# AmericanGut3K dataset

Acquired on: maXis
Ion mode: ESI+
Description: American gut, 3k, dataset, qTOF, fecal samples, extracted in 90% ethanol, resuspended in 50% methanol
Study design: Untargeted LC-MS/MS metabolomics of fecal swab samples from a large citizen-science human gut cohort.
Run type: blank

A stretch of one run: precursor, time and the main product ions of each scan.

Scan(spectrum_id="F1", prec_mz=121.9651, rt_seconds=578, mz_values=[95.0560,99.0544], intensity_values=[723,999])

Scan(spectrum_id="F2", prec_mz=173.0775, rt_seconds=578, mz_values=[130.0624,131.0562,173.0792], intensity_values=[999,115,668])

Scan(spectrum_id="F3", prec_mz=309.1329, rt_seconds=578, mz_values=[82.9447,94.0629,108.0937,109.9681,135.1185,149.0976,191.9024,201.0356,206.9515,221.1147,222.1571,249.1595,292.1888], intensity_values=[500,681,454,431,704,658,999,500,522,567,885,658,613])

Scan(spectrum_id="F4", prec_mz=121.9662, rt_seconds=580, mz_values=[96.0570,121.9662], intensity_values=[308,999])

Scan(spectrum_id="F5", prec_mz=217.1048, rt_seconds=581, mz_values=[80.9495,106.0621,135.0783,160.0830,175.0989,176.0824,177.0670,177.0910,199.1203,217.1040], intensity_values=[46,56,46,28,63,47,32,102,40,999])

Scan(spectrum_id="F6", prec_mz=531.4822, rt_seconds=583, mz_values=[158.9661,161.1360,167.0977,179.1181,198.0196,209.9123,226.9515,227.9199,229.1903,249.2289,258.0184,284.8092,296.1057,312.9862,315.9622,363.0020,375.2133,412.1526,500.4496,516.2908,529.3708,531.4819], intensity_values=[39,59,37,39,39,56,34,34,45,36,30,62,41,33,36,36,47,36,42,34,34,999])

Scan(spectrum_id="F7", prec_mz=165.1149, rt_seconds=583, mz_values=[124.0871,125.0723,147.0954,148.0879,165.1112], intensity_values=[999,50,42,105,273])

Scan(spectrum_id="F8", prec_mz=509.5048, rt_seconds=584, mz_values=[126.0281,158.9664,168.0374,184.8904,211.0477,243.2521,251.0480,253.2667,254.2488,255.2521,266.2779,269.2964,271.2790,281.2950,282.2823,283.2852,299.3085,300.3208,310.3157,487.9640,507.3562,509.5095], intensity_values=[92,64,52,68,96,102,62,233,999,157,54,58,328,193,758,290,169,60,72,60,90,790])

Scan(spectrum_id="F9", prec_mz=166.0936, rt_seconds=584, mz_values=[83.0651,84.0447,124.0866,125.0740,148.0846,166.0969], intensity_values=[30,60,746,77,37,999])

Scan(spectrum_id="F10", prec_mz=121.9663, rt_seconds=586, mz_values=[82.0660,83.0589,105.0727,121.9663], intensity_values=[174,174,204,999])

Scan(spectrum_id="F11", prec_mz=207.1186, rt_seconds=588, mz_values=[83.0611,84.0456,119.0874,125.0861,126.0774,147.0935,148.0879,149.0710,149.0924,150.0639,165.1143,165.1457,166.1049,167.0987,168.1341,187.8907,189.0983,190.0599], intensity_values=[276,118,122,145,244,95,818,217,95,258,999,140,285,208,276,154,149,127])

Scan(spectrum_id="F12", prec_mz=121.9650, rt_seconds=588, mz_values=[95.0618,119.0202,121.9661], intensity_values=[282,152,999])

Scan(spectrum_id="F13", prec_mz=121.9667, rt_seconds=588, mz_values=[106.0627,121.9664], intensity_values=[80,999])

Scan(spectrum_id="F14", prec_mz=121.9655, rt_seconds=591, mz_values=[120.3713,121.9672], intensity_values=[102,999])

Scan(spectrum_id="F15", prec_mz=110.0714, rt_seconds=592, mz_values=[109.0755,110.0707], intensity_values=[756,999])

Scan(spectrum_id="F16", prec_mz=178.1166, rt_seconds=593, mz_values=[91.0517,119.0483,120.0547,121.1024,124.0598,124.0918,126.0649,131.0785,136.0115,136.0726,137.1009,138.1138,139.0282,148.0884,162.1289], intensity_values=[103,999,165,144,108,216,98,165,185,175,154,134,139,103,93])

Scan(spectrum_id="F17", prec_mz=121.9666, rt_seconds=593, mz_values=[79.0543,94.0644,107.0592,121.9662], intensity_values=[82,86,86,999])

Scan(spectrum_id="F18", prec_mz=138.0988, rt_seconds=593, mz_values=[80.9449,121.0617], intensity_values=[757,999])

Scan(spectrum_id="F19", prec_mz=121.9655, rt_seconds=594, mz_values=[82.0647,121.9669], intensity_values=[146,999])

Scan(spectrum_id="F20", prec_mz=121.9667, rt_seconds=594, mz_values=[82.0654,83.0589,103.9489,105.0719,121.9662], intensity_values=[88,100,73,76,999])

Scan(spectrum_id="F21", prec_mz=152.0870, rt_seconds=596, mz_values=[84.0657,92.0554,107.0629,110.0642,110.0832,111.0941,124.0857,133.0754,135.0643,152.0849], intensity_values=[253,193,280,133,340,280,366,113,140,999])

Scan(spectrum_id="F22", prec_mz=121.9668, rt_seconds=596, mz_values=[98.9469,121.9656], intensity_values=[48,999])

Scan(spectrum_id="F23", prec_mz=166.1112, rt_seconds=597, mz_values=[84.0446,124.0874,125.0780,148.0867,149.0802], intensity_values=[52,999,77,66,47])

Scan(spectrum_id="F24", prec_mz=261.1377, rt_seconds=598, mz_values=[80.9476,89.9731,90.9857,107.9724,161.0910,167.1553,175.0276,200.1191,243.1671,245.1489,259.1036], intensity_values=[708,749,624,354,520,416,562,437,458,479,999])

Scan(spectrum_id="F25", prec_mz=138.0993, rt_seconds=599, mz_values=[137.0630,137.1070,138.0677,138.1007], intensity_values=[87,999,243,824])

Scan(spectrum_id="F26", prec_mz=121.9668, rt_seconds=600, mz_values=[121.0402,121.0757,121.9659,122.0707,122.0962], intensity_values=[40,100,999,350,189])

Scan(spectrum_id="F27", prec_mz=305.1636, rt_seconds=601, mz_values=[77.9136,80.9499,87.9775,91.0538,104.9931,126.0255,136.0938,168.0384,170.0311,182.0736,190.0112,212.2133,212.2390,214.2487,236.9956,249.1078,258.0096,303.1077,303.1417], intensity_values=[296,416,272,360,344,160,184,775,336,200,192,248,855,160,144,160,152,224,999])

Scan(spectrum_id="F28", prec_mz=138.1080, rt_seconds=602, mz_values=[78.0342,96.0612,121.0776,123.0672], intensity_values=[999,666,749,721])

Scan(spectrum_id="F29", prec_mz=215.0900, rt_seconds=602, mz_values=[154.0617,169.0590,172.0149,173.0832,174.1124,175.1048,187.1007,200.1157,213.1584,215.0879], intensity_values=[71,63,108,63,83,100,60,63,57,999])

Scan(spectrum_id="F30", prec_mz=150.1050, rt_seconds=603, mz_values=[80.9443,83.0841,84.0559,91.0520,109.0758,124.0610,131.0623,135.0872,150.1032], intensity_values=[56,112,50,59,199,87,65,96,999])

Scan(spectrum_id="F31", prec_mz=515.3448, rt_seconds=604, mz_values=[168.0383,175.1231,177.0164,180.1910,184.0784,198.0280,218.9225,221.0663,246.0955,254.0595,283.1278,283.2644,290.9398,323.1737,389.0652,406.9971,428.2630,447.3030,457.1907,497.3334,513.3416,513.5015], intensity_values=[488,511,581,674,604,604,604,790,534,581,558,790,929,999,697,860,465,465,465,488,581,651])

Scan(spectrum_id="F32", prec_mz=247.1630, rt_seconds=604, mz_values=[80.9530,107.0616,112.0763,124.0872,125.0907,146.0812,147.0520,148.0890,160.1122,161.0809,165.1141,205.1028,206.1407,207.1280], intensity_values=[91,43,56,999,119,48,59,193,41,44,74,46,109,61])

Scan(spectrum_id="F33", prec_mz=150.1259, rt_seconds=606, mz_values=[82.9430,106.0861,109.0760,110.0838,122.0960,135.0522,150.1271], intensity_values=[115,161,224,149,126,121,999])

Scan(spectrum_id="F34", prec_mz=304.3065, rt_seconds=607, mz_values=[81.0771,90.9738,91.0543,101.0681,104.0054,113.0626,115.0042,118.9728,147.0164,157.9912,160.0125,164.0693,168.0383,169.0327,170.0425,172.9943,188.0661,190.0223,212.2381,213.2409,264.1026,302.2964], intensity_values=[144,277,193,151,463,199,132,181,181,181,211,169,325,144,169,151,144,132,999,211,211,283])

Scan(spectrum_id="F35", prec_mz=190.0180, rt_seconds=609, mz_values=[87.9765,104.0077,105.0038,106.9021,107.0548,108.0799,109.0400,110.0837,122.0219,130.0319,135.0858,144.0668,147.0183,147.0567,147.9303,148.0042,148.0207,148.0857,150.0955,172.1034,175.9887,190.0144], intensity_values=[799,999,354,70,53,110,84,57,204,130,124,90,237,144,74,63,97,137,63,74,87,127])

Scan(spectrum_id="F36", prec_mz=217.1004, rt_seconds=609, mz_values=[80.9481,90.9786,101.0381,119.0615,131.0131,133.0786,158.0381,162.1070,177.0800,187.0886,200.1090,217.1037], intensity_values=[30,61,46,33,23,44,39,27,27,26,36,999])

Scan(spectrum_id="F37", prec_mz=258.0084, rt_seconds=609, mz_values=[87.9710,90.9776,104.0073,113.0605,125.0866,132.9567,154.0485,155.0282,176.1136,189.0130,190.0186,191.0228,198.0959,227.1557,231.9626,239.1344,241.1552,256.2623,256.2984], intensity_values=[71,999,119,84,110,80,88,124,133,119,203,110,97,88,97,106,119,115,128])

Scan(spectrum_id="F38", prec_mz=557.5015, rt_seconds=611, mz_values=[90.9779,101.0740,129.9882,147.0132,148.0403,177.1130,203.1319,228.9656,243.9833,247.0925,303.0942,327.2133,333.0207,354.8956,393.1412,482.1849,554.2917,554.3577,554.8662,555.4279,555.8896,557.4985], intensity_values=[219,238,119,262,119,128,128,119,162,157,147,166,133,114,119,162,119,247,442,143,143,999])

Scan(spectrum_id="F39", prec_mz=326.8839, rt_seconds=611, mz_values=[87.9813,90.9762,105.0049,119.0703,158.9638,159.0549,190.9040,192.0932,249.1468,267.1510,277.1316,281.1832,283.1711,305.0123,325.1273], intensity_values=[96,999,112,81,571,56,109,65,99,62,59,78,50,143,62])

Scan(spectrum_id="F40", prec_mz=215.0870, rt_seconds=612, mz_values=[80.9450,87.9851,132.0686,146.1003,170.1426,175.0916,198.1015,200.1084,215.0892], intensity_values=[67,120,67,50,78,128,147,47,999])

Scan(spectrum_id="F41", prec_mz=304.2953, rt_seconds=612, mz_values=[82.9462,91.0536,92.0556,104.0079,108.9871,113.0573,135.0063,168.0378,169.0309,170.0253,174.0231,175.0085,190.0171,212.2381,213.2426,221.0353,245.0673,257.9946,268.1678,276.1682,302.3025,304.2993], intensity_values=[41,46,55,44,49,36,54,129,57,107,36,36,98,101,92,39,68,41,51,38,74,999])

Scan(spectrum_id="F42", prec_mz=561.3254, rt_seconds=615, mz_values=[135.0036,158.9607,168.0338,178.9627,211.0966,226.9561,247.2041,258.9091,266.9823,268.0048,291.1115,310.3125,391.1709,419.9931,431.0741,437.1983,443.1866,500.9924,558.9676,559.3839,559.5153,561.3223], intensity_values=[92,147,84,95,90,95,78,113,95,118,78,113,78,78,95,208,95,78,84,918,999,835])

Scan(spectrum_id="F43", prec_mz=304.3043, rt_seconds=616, mz_values=[87.9749,90.9764,91.0530,95.0810,113.0580,150.1733,152.0100,158.9689,166.1011,168.0339,169.0028,169.0413,170.0310,190.0045,212.2393,214.7628,236.0590,261.0942,304.3020], intensity_values=[31,85,82,46,44,33,33,43,49,123,33,49,122,108,288,26,39,33,999])

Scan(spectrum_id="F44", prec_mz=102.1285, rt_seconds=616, mz_values=[101.0715,102.0724,102.1282], intensity_values=[713,116,999])

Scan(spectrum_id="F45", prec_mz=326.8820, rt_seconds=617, mz_values=[90.9569,90.9772,158.9630,177.1159,190.9019,191.9015,283.1523,286.3096,289.1425,310.3143], intensity_values=[45,999,323,57,72,77,40,43,45,42])

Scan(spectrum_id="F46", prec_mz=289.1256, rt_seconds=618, mz_values=[80.9461,114.0625,114.9070,124.0860,155.9617,160.0822,214.1011,221.0787,238.9782,253.0183,287.1036,287.1447,289.1261], intensity_values=[170,84,53,74,71,53,77,84,59,59,93,59,999])

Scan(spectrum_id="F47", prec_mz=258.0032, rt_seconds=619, mz_values=[87.9770,90.9777,104.0052,108.9858,120.9881,136.0869,155.9648,175.0618,190.0204,192.0285,199.1213,201.1299,216.1209], intensity_values=[198,999,175,74,117,86,214,101,210,113,97,120,233])

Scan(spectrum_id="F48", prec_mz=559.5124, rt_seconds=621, mz_values=[90.9792,107.9707,148.0278,158.9653,168.0428,213.0402,226.9494,255.0403,322.0505,350.0083,353.0513,374.1474,404.9788,433.0273,499.3800,556.4047,556.4432,557.2398,557.3029,557.3672,557.4996,559.5206], intensity_values=[251,97,99,207,76,76,194,71,94,84,71,78,73,97,92,76,112,76,78,152,94,999])

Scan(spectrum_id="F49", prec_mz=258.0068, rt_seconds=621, mz_values=[87.9731,90.9764,104.0077,147.0159,155.9640,189.9876,190.0206,190.9038,190.9727,215.1398,234.0234,235.0006,238.0994,243.9071,256.3001], intensity_values=[202,999,209,285,93,96,153,56,56,66,129,73,70,76,236])

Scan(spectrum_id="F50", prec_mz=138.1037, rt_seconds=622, mz_values=[97.0739,121.0742,122.0836,138.1043], intensity_values=[54,89,41,999])

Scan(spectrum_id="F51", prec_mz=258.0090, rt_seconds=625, mz_values=[87.9766,90.9759,105.0038,147.0179,148.0118,188.1036,201.1110,240.2665,256.2624], intensity_values=[209,999,57,47,66,53,47,107,40])

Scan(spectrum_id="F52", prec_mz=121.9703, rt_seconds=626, mz_values=[82.0658,83.0594], intensity_values=[851,999])

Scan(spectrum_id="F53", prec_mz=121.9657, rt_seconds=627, mz_values=[106.0709,121.9660], intensity_values=[56,999])

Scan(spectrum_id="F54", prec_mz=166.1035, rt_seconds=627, mz_values=[83.0589,124.0863,125.0861,148.0873], intensity_values=[42,999,54,71])

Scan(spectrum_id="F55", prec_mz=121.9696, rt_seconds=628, mz_values=[80.9418,82.0680,82.9391,98.9515,121.9665], intensity_values=[31,35,34,35,999])

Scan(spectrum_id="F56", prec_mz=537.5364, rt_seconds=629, mz_values=[83.0886,281.2921,282.2796,283.2832,299.3027,300.3098,537.5386], intensity_values=[52,140,999,155,268,54,636])

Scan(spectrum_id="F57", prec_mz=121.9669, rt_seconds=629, mz_values=[82.0615,121.9657], intensity_values=[46,999])

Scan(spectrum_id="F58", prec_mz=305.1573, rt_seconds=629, mz_values=[90.9752,91.0561,97.0630,113.0611,122.0203,152.0155,162.0655,168.0382,170.0314,190.0204,191.0278,203.1440,212.2383,213.2406,259.0430,303.0934,303.1484,305.1588], intensity_values=[27,112,35,26,25,25,23,101,85,74,33,40,60,27,43,30,86,999])

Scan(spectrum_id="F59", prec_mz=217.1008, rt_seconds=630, mz_values=[80.9499,82.9481,90.9775,116.0521,124.1323,129.0038,135.0949,136.0855,146.1005,159.0903,160.0869,175.1043,188.1159,217.1047], intensity_values=[135,38,89,40,29,40,30,35,31,50,22,55,22,999])

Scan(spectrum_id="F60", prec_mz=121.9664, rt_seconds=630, mz_values=[82.0641,121.9675], intensity_values=[75,999])

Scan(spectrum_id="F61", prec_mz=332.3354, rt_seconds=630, mz_values=[91.0561,106.9622,124.0843,153.9944,162.9955,170.0298,170.9653,184.9741,196.9494,205.0828,213.9750,240.2673,253.1294,264.9240,273.1744,303.1432,330.1684,330.3458], intensity_values=[271,222,153,118,354,229,305,125,118,208,146,999,194,166,160,125,284,271])
